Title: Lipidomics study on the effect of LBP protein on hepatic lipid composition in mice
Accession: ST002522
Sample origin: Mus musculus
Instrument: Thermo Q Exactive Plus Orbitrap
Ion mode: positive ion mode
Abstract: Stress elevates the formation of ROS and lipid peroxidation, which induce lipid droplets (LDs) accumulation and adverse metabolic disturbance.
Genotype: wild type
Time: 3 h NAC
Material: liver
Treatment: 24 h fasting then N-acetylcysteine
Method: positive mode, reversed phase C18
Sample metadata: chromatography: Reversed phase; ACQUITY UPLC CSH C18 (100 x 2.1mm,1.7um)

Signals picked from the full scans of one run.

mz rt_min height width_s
1062.848 15.12 2.7e6 6
858.717 15.12 2.6e6 6
928.738 15.12 2.3e6 7
248.439 15.12 2.3e6 5
997.724 15.12 2.2e6 6
248.196 15.12 1.9e6 6
248.447 15.12 1.4e6 5
1013.699 15.12 1.1e6 5
938.775 15.14 9.6e6 10
976.832 15.14 9.1e6 7
962.821 15.14 5.8e6 14
223.180 15.14 4.1e6 7
223.187 15.14 2.9e6 7
223.431 15.14 2.6e6 6
1042.786 15.14 2.6e6 5
923.784 15.14 2.3e6 23
908.727 15.14 2.2e6 5
808.700 15.14 1.8e6 6
595.472 15.14 1.4e6 8
875.710 15.14 1.2e6 13
899.701 15.14 1.1e6 10
1551.099 15.14 9.6e5 14
491.408 15.14 9.6e5 5
303.231 15.14 9.0e5 5
949.716 15.14 8.7e5 9
793.707 15.16 8.5e6 5
1026.848 15.16 7.0e6 11
947.708 15.16 4.0e6 6
848.767 15.16 3.8e6 6
523.449 15.16 3.6e6 11
834.754 15.16 2.6e6 5
998.815 15.16 2.5e6 11
965.794 15.16 2.1e6 15
1014.840 15.16 1.6e6 10
805.705 15.16 7.6e5 20
533.525 15.17 1.5e7 6
1018.784 15.17 7.3e6 8
889.766 15.17 6.9e6 7
950.815 15.17 6.6e6 10
678.674 15.17 4.8e6 8
216.677 15.17 2.8e6 8
541.460 15.17 2.5e6 10
660.664 15.17 2.3e6 5
851.690 15.17 1.8e6 12
216.683 15.17 1.7e6 9
216.928 15.17 1.6e6 11
216.934 15.17 1.1e6 16
569.455 15.17 1.1e6 6
203.179 15.17 1.0e6 9
787.602 15.17 9.2e5 36
914.777 15.19 1.2e7 7
834.715 15.19 8.9e6 8
625.518 15.19 4.6e6 10
1475.991 15.19 4.4e6 11
936.807 15.19 4.3e6 8
1517.015 15.19 3.3e6 11
871.675 15.19 2.9e6 10
285.220 15.19 2.2e6 22
887.652 15.19 1.0e6 11
862.743 15.21 3.0e6 10
1000.832 15.21 2.2e6 9
367.335 15.21 1.7e6 5
861.733 15.23 3.0e6 17
1156.336 15.23 2.4e6 5
986.816 15.23 1.6e6 5
921.690 15.23 1.4e6 6
229.181 15.23 1.0e6 6
229.432 15.23 7.6e5 5
886.787 15.25 9.3e6 7
802.690 15.25 9.2e6 14
881.740 15.25 7.8e6 22
934.744 15.25 5.2e6 6
821.662 15.25 5.0e6 7
204.173 15.25 3.7e6 7
519.440 15.25 3.7e6 6
204.179 15.25 2.4e6 7
204.424 15.25 2.1e6 8
858.753 15.25 2.1e6 8
913.664 15.25 1.6e6 23
799.679 15.25 1.5e6 7
837.636 15.25 1.3e6 4
204.430 15.25 1.3e6 8
1499.987 15.25 9.2e5 10
900.800 15.27 1.2e7 8
897.692 15.27 4.7e6 7
873.772 15.27 3.2e6 8
960.758 15.27 2.8e6 4
795.647 15.27 1.7e6 8
1456.007 15.27 1.6e6 7
636.555 15.27 8.5e5 23
930.753 15.28 1.2e7 5
852.706 15.28 1.1e7 5
904.737 15.28 9.1e6 17
874.783 15.28 7.2e6 12
860.773 15.28 3.9e6 6
878.815 15.28 3.2e6 52
1519.029 15.30 1.6e6 19
954.752 15.32 1.3e7 4
794.759 15.32 4.4e6 4
949.795 15.32 3.7e6 13
